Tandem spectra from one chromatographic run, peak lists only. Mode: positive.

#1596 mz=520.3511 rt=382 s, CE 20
{"data": [[504.347, 3], [502.333, 4], [185.078, 5], [184.074, 100], [105.111, 4], [104.107, 71], [86.097, 3]]}

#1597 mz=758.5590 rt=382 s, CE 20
{"data": [[758.570, 100], [756.559, 7], [185.078, 4], [184.074, 93]]}

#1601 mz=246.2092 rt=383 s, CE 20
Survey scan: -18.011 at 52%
{"data": [[246.207, 100], [88.076, 31]]}

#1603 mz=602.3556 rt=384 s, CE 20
{"data": [[373.272, 100], [355.260, 36]]}

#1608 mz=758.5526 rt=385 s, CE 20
{"data": [[756.557, 6], [185.077, 6], [184.074, 100]]}

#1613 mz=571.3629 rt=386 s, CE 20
{"data": [[571.354, 20], [569.346, 100], [568.342, 47], [184.073, 59], [104.107, 45]]}

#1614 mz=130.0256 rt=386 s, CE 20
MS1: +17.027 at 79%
{"data": [[90.054, 59], [73.065, 100], [72.045, 60]]}

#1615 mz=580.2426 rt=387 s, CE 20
{"data": [[572.360, 100], [289.216, 81]]}

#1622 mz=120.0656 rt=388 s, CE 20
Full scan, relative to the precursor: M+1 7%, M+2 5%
{"data": [[120.066, 100]]}

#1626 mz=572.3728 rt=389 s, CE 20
{"data": [[572.366, 69], [570.353, 100], [184.075, 55], [104.108, 71]]}

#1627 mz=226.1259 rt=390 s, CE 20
{"data": [[95.086, 100], [85.029, 98]]}

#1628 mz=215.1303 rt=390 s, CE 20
{"data": [[152.105, 15], [151.100, 100], [136.076, 67], [121.089, 18]]}

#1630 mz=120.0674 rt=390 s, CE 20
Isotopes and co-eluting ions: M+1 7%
{"data": [[120.067, 100]]}

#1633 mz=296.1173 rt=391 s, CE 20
{"data": [[296.117, 57], [136.063, 100], [129.056, 54], [87.044, 89]]}

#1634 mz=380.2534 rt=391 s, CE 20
{"data": [[264.268, 100]]}

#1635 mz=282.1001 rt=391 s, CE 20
{"data": [[282.102, 100], [73.029, 71]]}

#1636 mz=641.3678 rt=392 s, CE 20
{"data": [[450.318, 39], [448.307, 85], [432.311, 71], [414.299, 100]]}

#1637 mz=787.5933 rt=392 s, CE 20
{"data": [[787.603, 38], [785.649, 7], [785.590, 40], [784.585, 33], [185.076, 8], [184.074, 100]]}

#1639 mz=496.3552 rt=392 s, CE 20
{"data": [[494.326, 4], [478.332, 6], [185.077, 6], [184.074, 100], [105.111, 4], [104.107, 73], [86.097, 4]]}

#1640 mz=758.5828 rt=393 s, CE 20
{"data": [[756.553, 6], [185.077, 8], [184.074, 100]]}

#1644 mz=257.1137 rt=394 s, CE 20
{"data": [[125.072, 100]]}

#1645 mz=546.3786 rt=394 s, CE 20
{"data": [[544.341, 100], [526.330, 5], [258.108, 4], [185.076, 5], [184.074, 69], [105.111, 5], [104.108, 59], [86.097, 4]]}

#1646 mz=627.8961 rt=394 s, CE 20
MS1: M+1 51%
{"data": [[414.302, 100]]}

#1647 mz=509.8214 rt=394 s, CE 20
{"data": [[509.823, 10], [184.074, 86], [105.111, 9], [104.107, 100]]}

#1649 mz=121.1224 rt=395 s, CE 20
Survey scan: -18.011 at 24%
{"data": [[120.066, 100]]}

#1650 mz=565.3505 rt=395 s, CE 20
{"data": [[184.074, 100], [104.107, 75]]}

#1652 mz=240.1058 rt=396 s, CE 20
{"data": [[240.102, 100]]}

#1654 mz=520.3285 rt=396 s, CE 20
{"data": [[504.345, 3], [502.331, 4], [258.110, 2], [185.077, 5], [184.074, 100], [105.110, 4], [104.107, 80], [86.097, 4]]}

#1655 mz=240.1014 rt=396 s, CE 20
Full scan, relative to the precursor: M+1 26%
{"data": [[240.102, 100]]}

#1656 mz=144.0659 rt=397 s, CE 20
{"data": [[98.060, 100]]}

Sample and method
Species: Homo sapiens
Instrument: Bruker Impact II QqTOF
Study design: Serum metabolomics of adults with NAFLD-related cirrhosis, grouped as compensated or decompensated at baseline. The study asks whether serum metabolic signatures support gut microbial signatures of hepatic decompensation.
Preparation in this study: Serum extracted with methanol and methyl tert-butyl ether, polar phase reconstituted in acetonitrile/water; HILIC (SeQuant ZIC-pHILIC) LC-MS/MS on Bruker Impact II QqTOF, data-dependent acquisition, positive mode.
Method: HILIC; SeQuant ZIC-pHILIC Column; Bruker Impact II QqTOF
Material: serum
Clinical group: compensated NAFLD-related cirrhosis
Study: Cirrhosis-related metabolomics study
